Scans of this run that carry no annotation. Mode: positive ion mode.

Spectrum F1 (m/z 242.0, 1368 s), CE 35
mz,intensity
116.1,56
201.0,999
210.0,188

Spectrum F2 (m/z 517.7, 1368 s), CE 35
mz,intensity
300.5,999

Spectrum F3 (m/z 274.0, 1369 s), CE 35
mz,intensity
148.4,999
230.1,826
238.3,263
250.6,521
256.8,325

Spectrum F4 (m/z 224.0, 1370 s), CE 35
mz,intensity
165.1,157
182.9,999
193.1,125
206.8,435

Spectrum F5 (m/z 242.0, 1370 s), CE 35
mz,intensity
200.9,999
206.1,67
210.0,94
214.2,69
222.8,78
224.1,66

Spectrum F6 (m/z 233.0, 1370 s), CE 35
mz,intensity
176.7,32
187.0,15
191.3,103
191.9,999
194.8,81
203.1,11
209.7,145
215.2,12
218.1,107

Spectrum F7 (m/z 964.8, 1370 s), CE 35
mz,intensity
739.8,999

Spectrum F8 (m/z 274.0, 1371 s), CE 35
mz,intensity
255.2,587
256.4,999

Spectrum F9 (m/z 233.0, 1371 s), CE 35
mz,intensity
76.8,10
177.1,27
191.9,999
195.1,11
209.7,124
217.9,63

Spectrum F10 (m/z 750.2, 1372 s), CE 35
mz,intensity
717.9,999

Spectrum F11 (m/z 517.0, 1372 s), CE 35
mz,intensity
444.7,999

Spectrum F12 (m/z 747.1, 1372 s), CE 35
mz,intensity
250.2,120
710.9,999

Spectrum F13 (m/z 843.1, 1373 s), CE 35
mz,intensity
721.1,91
788.1,251
814.1,999
824.6,284

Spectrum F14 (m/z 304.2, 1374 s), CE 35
mz,intensity
173.0,36
175.9,97
189.1,27
199.2,56
258.8,476
263.0,310
263.7,160
272.9,90
283.1,160
286.4,271
287.0,999
288.1,131
294.6,63

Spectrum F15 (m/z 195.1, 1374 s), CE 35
mz,intensity
110.1,144
132.8,95
138.0,999

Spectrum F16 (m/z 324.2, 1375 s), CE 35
mz,intensity
212.0,13
268.2,999

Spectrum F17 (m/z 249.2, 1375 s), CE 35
mz,intensity
100.9,32
114.8,204
140.6,13
159.1,41
160.9,11
172.9,999
174.9,239
176.9,42
179.1,21
189.1,25
191.2,11
193.1,98
203.2,76
207.5,77
231.0,81
234.1,18

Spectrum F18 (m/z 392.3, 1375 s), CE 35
mz,intensity
150.1,415
261.6,999
280.1,361
356.4,413

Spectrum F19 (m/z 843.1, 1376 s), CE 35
mz,intensity
241.8,141
413.1,999

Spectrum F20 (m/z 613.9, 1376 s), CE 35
mz,intensity
579.4,999

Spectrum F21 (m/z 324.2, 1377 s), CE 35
mz,intensity
212.1,31
268.2,999

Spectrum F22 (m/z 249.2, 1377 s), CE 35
mz,intensity
101.0,22
113.7,100
114.9,443
117.0,164
120.8,29
143.6,18
158.8,31
161.0,20
172.9,999
173.6,28
193.0,114
203.0,49
204.8,68
206.9,35
207.9,20
221.1,27
230.7,100
231.4,31

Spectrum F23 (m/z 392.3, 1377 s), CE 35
mz,intensity
148.9,999
150.0,405
168.1,101
193.0,163
260.8,170
261.6,570
279.1,449
280.0,441
351.9,94

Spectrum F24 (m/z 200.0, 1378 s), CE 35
mz,intensity
72.2,33
85.9,18
95.9,24
98.3,45
107.9,67
138.2,26
158.9,999
172.1,52
176.0,81
181.2,18
181.9,88
183.0,20

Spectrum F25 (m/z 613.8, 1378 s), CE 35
mz,intensity
180.3,250
192.0,999
359.4,464
482.1,833

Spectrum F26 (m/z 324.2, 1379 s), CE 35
mz,intensity
212.2,30
268.2,999
296.2,16

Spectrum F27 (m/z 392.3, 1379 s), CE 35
mz,intensity
112.8,842
149.0,869
149.8,558
167.1,597
167.9,325
261.3,983
272.0,106
278.9,944
350.8,170
354.0,144
383.9,999

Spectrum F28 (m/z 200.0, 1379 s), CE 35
mz,intensity
97.7,58
159.0,999
184.1,54

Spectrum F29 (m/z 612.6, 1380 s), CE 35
mz,intensity
248.0,781
488.9,999
574.9,240

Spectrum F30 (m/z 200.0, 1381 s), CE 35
mz,intensity
82.5,11
96.0,11
98.0,31
129.1,15
158.8,999
182.0,13

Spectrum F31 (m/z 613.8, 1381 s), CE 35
mz,intensity
161.8,716
170.2,999
277.1,546

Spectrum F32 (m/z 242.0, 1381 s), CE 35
mz,intensity
100.1,109
147.0,76
199.9,304
200.8,999
210.3,59
219.1,171
221.0,97
223.9,59
225.2,79

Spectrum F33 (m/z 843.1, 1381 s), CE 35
mz,intensity
806.0,999

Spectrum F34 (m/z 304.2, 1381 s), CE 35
mz,intensity
220.8,85
262.9,999
280.8,455
286.9,160

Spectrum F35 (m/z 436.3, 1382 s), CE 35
mz,intensity
260.6,50
279.1,114
369.3,144
391.0,999

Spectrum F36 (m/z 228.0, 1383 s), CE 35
mz,intensity
135.1,23
186.9,999
191.4,23
192.3,15
209.4,13
210.2,43
216.1,12

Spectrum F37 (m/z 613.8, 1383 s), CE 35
mz,intensity
556.9,999
569.4,521

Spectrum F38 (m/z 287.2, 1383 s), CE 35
mz,intensity
125.3,232
148.8,370
197.2,257
198.9,999
204.9,235
223.0,365
233.3,512
246.1,312
269.4,814
270.1,896

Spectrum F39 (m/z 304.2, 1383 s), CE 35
mz,intensity
183.0,23
214.0,60
220.2,67
232.2,46
244.9,61
254.9,25
258.1,46
262.9,999
263.9,113
280.8,220
285.8,48
286.9,419

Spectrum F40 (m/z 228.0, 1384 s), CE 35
mz,intensity
186.9,999
191.3,110
200.1,15
210.0,116

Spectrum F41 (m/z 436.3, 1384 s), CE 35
mz,intensity
259.9,13
279.0,19
391.0,999
391.9,15
394.7,35
418.4,71
419.3,56

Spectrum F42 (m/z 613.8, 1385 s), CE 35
mz,intensity
299.3,999
549.4,436
575.2,259
576.9,796

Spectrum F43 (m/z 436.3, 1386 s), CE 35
mz,intensity
210.1,18
258.2,41
260.5,34
376.7,57
391.0,999
391.7,12
422.1,34

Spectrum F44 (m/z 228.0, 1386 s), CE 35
mz,intensity
94.9,12
110.2,17
147.4,11
167.1,15
181.9,18
186.9,999
210.2,45

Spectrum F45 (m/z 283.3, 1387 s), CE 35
mz,intensity
94.9,56
109.1,75
111.2,36
121.0,30
123.1,51
129.0,29
149.0,85
151.2,62
162.9,26
165.0,30
175.7,43
184.1,27
227.1,46
229.4,75
239.3,26
242.1,66
247.4,220
265.1,999

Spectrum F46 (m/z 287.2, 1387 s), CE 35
mz,intensity
177.2,106
189.0,426
215.4,473
227.0,292
256.9,186
269.1,999
271.0,867

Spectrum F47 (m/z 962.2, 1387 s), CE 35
mz,intensity
889.4,999

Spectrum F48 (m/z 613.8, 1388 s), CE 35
mz,intensity
418.3,999

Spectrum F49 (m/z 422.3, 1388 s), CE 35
mz,intensity
385.9,791
391.1,999

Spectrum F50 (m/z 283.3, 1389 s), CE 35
mz,intensity
95.0,111
107.0,67
111.1,74
129.1,71
132.9,122
152.8,74
156.9,60
162.8,56
170.9,131
177.3,104
180.9,83
191.2,65
195.2,84
227.4,74
241.8,455
247.1,528
262.8,124
265.3,999

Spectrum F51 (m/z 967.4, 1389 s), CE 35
mz,intensity
688.6,999

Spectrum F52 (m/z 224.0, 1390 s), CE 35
mz,intensity
100.0,25
164.9,63
177.8,59
182.9,999
193.2,32
196.1,22
200.7,71
204.0,48
206.1,28
207.2,289
221.8,16

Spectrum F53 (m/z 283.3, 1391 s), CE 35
mz,intensity
100.9,45
109.1,45
135.1,59
149.2,86
150.8,71
153.3,44
167.4,46
177.0,174
185.2,47
191.3,83
213.0,92
221.1,53
237.2,75
241.4,152
242.2,134
247.2,482
263.2,57
265.2,999

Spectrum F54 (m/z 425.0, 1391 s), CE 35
mz,intensity
187.1,169
378.7,217
384.1,999
387.2,695
398.4,529
407.6,861
409.3,351

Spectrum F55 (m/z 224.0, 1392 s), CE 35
mz,intensity
138.9,32
182.9,999
193.9,79
206.3,132
207.2,73
208.1,20

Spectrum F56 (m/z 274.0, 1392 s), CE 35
mz,intensity
228.3,999
232.9,611
247.4,610

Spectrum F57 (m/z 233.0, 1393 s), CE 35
mz,intensity
148.1,13
191.8,999
194.8,29
209.8,104
215.3,13
218.2,21

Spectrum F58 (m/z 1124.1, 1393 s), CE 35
mz,intensity
779.4,999
1120.5,856

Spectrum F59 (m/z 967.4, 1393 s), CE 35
mz,intensity
811.3,999
923.0,468
949.8,356

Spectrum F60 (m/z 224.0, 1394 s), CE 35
mz,intensity
51.2,38
161.1,32
178.0,130
182.9,999
189.1,46
192.7,181
200.9,50
205.9,118
207.0,310

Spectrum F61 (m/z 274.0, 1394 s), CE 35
mz,intensity
185.2,567
200.1,195
217.3,136
223.8,271
230.0,165
233.0,999
257.0,477
258.1,779

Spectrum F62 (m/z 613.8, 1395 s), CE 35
mz,intensity
179.8,999

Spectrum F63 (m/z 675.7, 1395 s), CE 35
mz,intensity
422.0,999

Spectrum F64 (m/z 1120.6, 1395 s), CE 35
mz,intensity
534.8,999
626.3,512

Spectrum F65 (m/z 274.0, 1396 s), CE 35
mz,intensity
164.1,999
184.2,872
256.8,812
262.3,756

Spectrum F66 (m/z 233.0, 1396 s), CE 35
mz,intensity
191.3,159
191.9,999
209.8,85
215.2,52
217.8,44

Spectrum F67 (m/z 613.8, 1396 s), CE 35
mz,intensity
191.8,301
390.4,999
442.7,160
592.9,500

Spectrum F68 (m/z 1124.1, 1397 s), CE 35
mz,intensity
512.4,999
729.5,115
753.0,377
887.1,284
953.3,257
1012.5,292

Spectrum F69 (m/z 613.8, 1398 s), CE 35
mz,intensity
459.7,999
604.9,470

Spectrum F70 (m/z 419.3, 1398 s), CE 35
mz,intensity
274.7,547
356.9,293
401.0,999

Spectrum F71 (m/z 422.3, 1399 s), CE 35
mz,intensity
253.2,551
316.1,254
335.2,257
350.7,540
377.2,784
380.6,142
391.2,916
401.6,999

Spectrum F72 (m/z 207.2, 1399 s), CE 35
mz,intensity
88.8,150
107.2,30
116.9,11
133.0,509
145.0,296
147.3,23
149.2,38
151.0,999
161.1,55
163.2,23
178.7,228
183.6,18
186.6,66
189.0,114
194.7,15
197.6,33

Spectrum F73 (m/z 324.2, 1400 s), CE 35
mz,intensity
212.2,19
268.1,999

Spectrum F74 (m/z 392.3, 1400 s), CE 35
mz,intensity
148.8,228
149.9,902
166.8,290
279.1,609
280.0,999
347.1,212
368.8,76

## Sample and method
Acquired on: LTQ-FT (Thermo Fisher Scientific)
Run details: a blank or control run
Study: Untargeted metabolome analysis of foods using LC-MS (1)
